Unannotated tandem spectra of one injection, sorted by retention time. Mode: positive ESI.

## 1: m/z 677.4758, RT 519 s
208.1361 (5)
237.1602 (6)
675.4653 (13)
677.4791 (100)

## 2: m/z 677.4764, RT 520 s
133.0867 (7)
373.2118 (5)
675.4663 (5)
677.4793 (100)

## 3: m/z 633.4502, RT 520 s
631.4397 (11)
633.4548 (100)

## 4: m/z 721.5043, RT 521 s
177.1105 (5)
385.1750 (18)
721.5069 (100)

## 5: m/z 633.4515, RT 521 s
133.0881 (3)
147.1041 (3)
159.1376 (3)
631.4374 (7)
633.4529 (100)

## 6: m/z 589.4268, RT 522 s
159.1370 (3)
587.4116 (12)
589.4288 (100)

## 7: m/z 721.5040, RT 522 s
133.0858 (5)
157.1027 (10)
177.1109 (5)
385.1765 (13)
719.1188 (10)
719.4799 (8)
719.7858 (6)
721.5061 (100)

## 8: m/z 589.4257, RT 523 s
133.0874 (4)
145.1211 (3)
587.4105 (11)
589.4272 (100)

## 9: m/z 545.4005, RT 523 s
543.3779 (8)
543.6751 (6)
545.4001 (100)

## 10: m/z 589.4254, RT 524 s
587.4117 (9)
589.4268 (100)

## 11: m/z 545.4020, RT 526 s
543.3867 (7)
543.6797 (3)
545.4011 (100)

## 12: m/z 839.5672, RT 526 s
837.5469 (3)
839.5706 (100)

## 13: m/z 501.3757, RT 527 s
379.1615 (8)
397.1703 (10)
398.1717 (4)
415.1825 (16)
433.1898 (14)
434.1990 (5)
451.2031 (4)
499.3594 (4)
501.3761 (100)

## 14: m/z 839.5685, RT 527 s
133.0864 (3)
839.5703 (100)

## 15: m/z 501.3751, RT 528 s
379.1671 (7)
397.1709 (7)
398.1727 (4)
415.1826 (10)
433.1912 (11)
434.1931 (4)
451.2050 (4)
499.3602 (5)
501.3751 (100)

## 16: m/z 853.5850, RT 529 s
133.0888 (4)
193.1328 (5)
853.5836 (100)

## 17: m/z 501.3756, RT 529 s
379.1639 (6)
397.1757 (5)
415.1810 (10)
416.1791 (4)
433.1956 (11)
451.2042 (6)
499.3591 (7)
501.3758 (100)

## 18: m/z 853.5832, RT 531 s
853.5853 (100)

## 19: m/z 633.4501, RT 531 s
145.1211 (5)
159.1388 (14)
177.1115 (9)
191.1266 (5)
633.4531 (100)

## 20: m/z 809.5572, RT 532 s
133.0848 (2)
383.1809 (2)
809.5582 (100)

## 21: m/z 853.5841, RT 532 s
808.0074 (5)
853.5845 (100)

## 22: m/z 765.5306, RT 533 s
164.1107 (3)
765.5320 (100)

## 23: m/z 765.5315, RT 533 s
133.0857 (2)
765.5327 (100)

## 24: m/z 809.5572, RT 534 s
159.1375 (3)
809.5571 (100)

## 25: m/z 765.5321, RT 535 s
133.0844 (3)
765.5319 (100)

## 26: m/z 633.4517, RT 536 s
133.0858 (9)
159.1345 (6)
177.1113 (11)
193.1340 (6)
633.4536 (100)

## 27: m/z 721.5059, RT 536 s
719.1256 (2)
721.5071 (100)

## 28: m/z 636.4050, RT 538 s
133.0871 (11)
633.3234 (6)
633.4529 (42)
634.3325 (7)
634.4575 (28)
636.4044 (100)

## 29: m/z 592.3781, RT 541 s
133.0849 (7)
144.0753 (5)
177.1120 (5)
188.1017 (3)
589.4268 (24)
589.8729 (4)
590.4301 (15)
592.3778 (100)

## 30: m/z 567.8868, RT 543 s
133.0858 (100)
144.0767 (50)
166.0901 (46)
177.1105 (53)
333.1889 (39)

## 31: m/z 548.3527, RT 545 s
133.0849 (4)
177.1133 (4)
333.1953 (3)
545.3984 (9)
545.8448 (3)
546.4067 (5)
548.3514 (100)

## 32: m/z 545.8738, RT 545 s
131.0726 (39)
133.0867 (100)
144.0749 (87)
166.0896 (46)
177.1141 (93)
333.1891 (40)
377.2147 (75)

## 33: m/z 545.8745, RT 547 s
144.0807 (96)
147.1197 (100)

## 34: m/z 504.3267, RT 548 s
133.0854 (4)
144.0754 (3)
177.1147 (6)
289.1606 (3)
333.1880 (3)
377.2124 (4)
501.3794 (10)
501.8226 (3)
502.3785 (7)
504.3262 (100)

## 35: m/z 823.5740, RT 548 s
427.2095 (5)
823.5735 (100)

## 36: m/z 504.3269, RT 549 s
133.0850 (6)
144.0755 (4)
289.1581 (4)
333.1904 (4)
359.2463 (6)
377.2159 (5)
439.2072 (4)
501.3752 (10)
502.3794 (10)
504.3277 (100)

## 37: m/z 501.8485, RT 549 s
133.0873 (91)
166.0869 (55)
177.1121 (100)
271.2468 (39)
333.1892 (61)
359.2437 (60)
377.2132 (53)
421.1971 (57)
439.2072 (66)

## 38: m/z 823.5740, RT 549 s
427.2095 (6)
823.5750 (100)

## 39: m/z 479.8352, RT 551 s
133.0842 (42)
144.0762 (33)
162.9898 (70)
166.0887 (29)
177.1107 (100)
178.9832 (27)
289.1639 (31)
333.1924 (43)
377.2140 (36)
421.2398 (34)

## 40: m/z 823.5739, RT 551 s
823.5728 (100)

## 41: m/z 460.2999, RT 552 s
133.0860 (8)
166.0902 (5)
177.1110 (4)
333.1882 (5)
359.2445 (5)
421.1913 (6)
457.2884 (5)
457.3488 (11)
457.7919 (5)
460.3007 (100)

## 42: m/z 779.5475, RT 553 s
133.0829 (2)
184.0735 (5)
779.5483 (100)

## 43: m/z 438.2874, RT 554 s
133.0850 (13)
177.1142 (11)
438.2878 (100)

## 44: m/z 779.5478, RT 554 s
184.0738 (4)
779.5492 (100)

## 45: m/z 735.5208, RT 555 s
186.1235 (2)
735.5226 (100)

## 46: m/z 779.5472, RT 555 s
184.0742 (7)
779.5513 (100)

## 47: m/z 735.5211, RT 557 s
133.0886 (2)
184.0716 (3)
735.5211 (100)

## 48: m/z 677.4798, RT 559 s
133.0867 (3)
677.4808 (100)

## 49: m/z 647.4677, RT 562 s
133.0859 (3)
645.4163 (3)
645.7464 (3)
647.4697 (100)

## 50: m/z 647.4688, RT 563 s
133.0851 (1)
177.1103 (2)
647.4700 (100)

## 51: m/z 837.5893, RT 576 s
837.5902 (100)

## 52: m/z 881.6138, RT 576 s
367.1870 (5)
881.6160 (100)

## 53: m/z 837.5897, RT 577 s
133.0875 (3)
837.5904 (100)

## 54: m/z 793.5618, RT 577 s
177.1078 (3)
793.5638 (100)

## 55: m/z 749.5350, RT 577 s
133.0856 (3)
159.1367 (3)
747.4811 (4)
747.8190 (3)
749.5367 (100)

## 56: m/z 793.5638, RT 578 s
793.5648 (100)

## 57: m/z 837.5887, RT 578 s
837.5901 (100)

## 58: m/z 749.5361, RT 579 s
133.0821 (3)
747.4729 (3)
747.8177 (7)
749.5381 (100)

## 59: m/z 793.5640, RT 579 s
133.0847 (3)
760.4847 (1)
791.4881 (2)
793.5646 (100)

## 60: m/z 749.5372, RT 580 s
133.0866 (2)
177.1116 (3)
749.5377 (100)

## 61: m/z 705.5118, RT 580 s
133.0857 (4)
177.1118 (3)
184.0714 (3)
703.4540 (5)
703.7871 (5)
705.5106 (100)

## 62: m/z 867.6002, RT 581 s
867.4775 (10)
867.6006 (100)

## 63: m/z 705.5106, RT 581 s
133.0857 (5)
184.0770 (4)
703.4551 (7)
703.7967 (6)
705.5116 (100)

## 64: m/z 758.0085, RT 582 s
133.0866 (11)
144.0756 (11)
161.1189 (5)
166.0888 (8)
177.1123 (13)
184.0736 (100)
232.1292 (6)
289.1628 (6)
677.4764 (7)

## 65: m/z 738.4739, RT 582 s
133.0854 (8)
166.0907 (7)
177.1130 (9)
188.1014 (4)
377.2122 (5)
735.3906 (9)
735.5218 (34)
736.3958 (7)
736.5268 (26)
738.4736 (100)

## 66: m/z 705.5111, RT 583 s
133.0846 (3)
144.0790 (4)
184.0712 (5)
703.4566 (7)
703.7895 (10)
705.5104 (100)

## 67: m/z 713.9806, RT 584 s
133.0852 (100)
144.0755 (61)
159.1415 (21)
177.1127 (59)
188.1005 (39)
221.1373 (34)
232.1263 (27)
333.1897 (29)
377.2138 (28)
443.3017 (27)

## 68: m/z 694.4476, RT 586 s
133.0859 (3)
166.0899 (4)
177.1118 (4)
188.1029 (2)
289.1639 (2)
333.1850 (2)
377.2155 (2)
691.4966 (37)
692.4975 (23)
694.4473 (100)

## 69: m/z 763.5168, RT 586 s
133.0861 (4)
184.0733 (18)
193.1272 (4)
283.2634 (7)
284.2677 (5)
694.9437 (4)
760.4982 (5)
760.9952 (6)
763.5171 (100)

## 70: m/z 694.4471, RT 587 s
133.0853 (6)
144.0774 (5)
166.0909 (3)
177.1104 (4)
188.1027 (5)
283.2617 (6)
377.2146 (3)
691.4946 (69)
692.4969 (47)
694.4473 (100)

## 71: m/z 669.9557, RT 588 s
131.0689 (20)
133.0860 (97)
144.0748 (56)
166.0902 (43)
177.1116 (100)
199.0926 (23)
221.1354 (28)
333.1906 (49)
375.1964 (23)
377.2144 (29)

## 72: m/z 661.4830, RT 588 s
133.0879 (5)
177.1118 (5)
333.1898 (3)
421.2393 (2)
658.6641 (2)
661.4849 (100)

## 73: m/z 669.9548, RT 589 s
133.0853 (88)
144.0778 (56)
166.0909 (35)
177.1129 (50)
188.1012 (24)
283.2616 (100)
284.2650 (23)
311.2930 (20)
333.1899 (26)
377.2128 (56)

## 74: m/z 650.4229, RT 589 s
133.0846 (5)
144.0749 (2)
166.0903 (4)
177.1111 (3)
221.1384 (3)
283.2614 (2)
377.2135 (3)
647.4698 (40)
648.4736 (25)
650.4216 (100)

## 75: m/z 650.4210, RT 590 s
133.0874 (5)
144.0764 (2)
166.0894 (3)
177.1119 (4)
188.1018 (2)
283.2654 (4)
289.1581 (2)
647.4689 (44)
648.4727 (24)
650.4212 (100)

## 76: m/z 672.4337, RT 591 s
133.0865 (14)
147.0982 (7)
177.1127 (17)
283.2630 (100)
284.2650 (21)
669.7603 (7)
670.4254 (12)
672.4338 (56)

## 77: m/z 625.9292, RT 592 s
133.0855 (24)
144.0775 (19)
166.0889 (13)
177.1113 (18)
283.2626 (100)
284.2668 (18)
289.1605 (7)
333.1906 (10)
377.2143 (10)
421.2404 (8)

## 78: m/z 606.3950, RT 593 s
133.0854 (3)
144.0768 (3)
166.0883 (3)
177.1112 (3)
283.2629 (4)
333.1890 (2)
377.2180 (2)
603.4438 (87)
604.4475 (67)
606.3942 (100)

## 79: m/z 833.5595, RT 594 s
133.0887 (5)
178.1196 (3)
184.0735 (3)
309.2802 (4)
310.2805 (3)
832.0517 (6)
833.5577 (100)

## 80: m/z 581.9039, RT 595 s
133.0865 (18)
144.0761 (17)
166.0884 (9)
177.1128 (21)
221.1386 (9)
283.2632 (100)
284.2666 (23)
333.1895 (8)
377.2154 (10)
421.2399 (8)

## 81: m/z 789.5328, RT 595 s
184.0728 (3)
309.2773 (3)
310.2832 (3)
789.5331 (100)

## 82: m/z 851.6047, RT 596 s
851.6057 (100)

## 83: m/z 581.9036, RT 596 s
133.0858 (59)
144.0772 (54)
166.0902 (22)
177.1112 (49)
283.2632 (100)
284.2649 (28)
289.1658 (18)
333.1896 (38)
377.2166 (37)
378.2202 (19)

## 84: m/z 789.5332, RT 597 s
184.0711 (6)
789.5335 (100)

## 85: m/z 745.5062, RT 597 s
133.0856 (2)
177.1116 (2)
184.0809 (1)
309.2786 (3)
310.2837 (3)
745.5074 (100)

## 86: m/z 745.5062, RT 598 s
133.0861 (1)
177.1143 (1)
309.2786 (1)
310.2796 (2)
311.2832 (1)
743.4677 (1)
745.5060 (100)

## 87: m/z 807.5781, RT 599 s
133.0842 (4)
807.5799 (100)

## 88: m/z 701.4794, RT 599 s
133.0862 (1)
184.0736 (1)
309.2751 (1)
310.2820 (1)
311.2910 (1)
419.2224 (1)
701.4802 (100)

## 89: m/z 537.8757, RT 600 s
133.0859 (43)
144.0755 (37)
177.1115 (82)
283.2608 (33)
333.1854 (31)
479.3516 (54)
480.3561 (24)
497.2773 (100)
498.2785 (31)
525.2899 (21)

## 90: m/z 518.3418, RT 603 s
144.0772 (4)
421.2419 (5)
515.3913 (62)
516.3917 (45)
518.3410 (100)

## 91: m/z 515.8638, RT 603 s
144.0746 (100)
177.1133 (83)
333.1862 (58)

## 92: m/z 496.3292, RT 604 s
133.0879 (6)
144.0747 (10)
177.1100 (7)
333.1893 (8)
377.2166 (6)
496.3296 (100)

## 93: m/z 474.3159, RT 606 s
251.0473 (12)
307.1122 (10)
471.3645 (81)
472.3676 (37)
474.3146 (100)

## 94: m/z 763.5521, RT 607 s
133.0871 (5)
184.0738 (28)
185.0740 (4)
763.5519 (100)

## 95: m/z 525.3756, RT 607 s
525.3762 (100)
525.8453 (1)

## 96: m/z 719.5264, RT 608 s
133.0858 (2)
177.1133 (3)
389.2197 (2)
719.5255 (100)

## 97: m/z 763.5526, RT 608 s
133.0858 (3)
184.0740 (21)
760.5012 (3)
761.5001 (4)
763.5515 (100)

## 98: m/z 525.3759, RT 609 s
243.1221 (1)
525.3751 (100)

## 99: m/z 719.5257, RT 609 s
124.0839 (5)
133.0860 (4)
177.1115 (5)
184.0739 (3)
717.4500 (4)
719.5273 (100)

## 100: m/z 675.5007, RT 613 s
133.0852 (4)
177.1121 (3)
673.4109 (2)
675.5009 (100)

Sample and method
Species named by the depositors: Homo sapiens
MS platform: maXis
Sample: material: child mattress dust; health: no asthma
Project: Mattress Dust
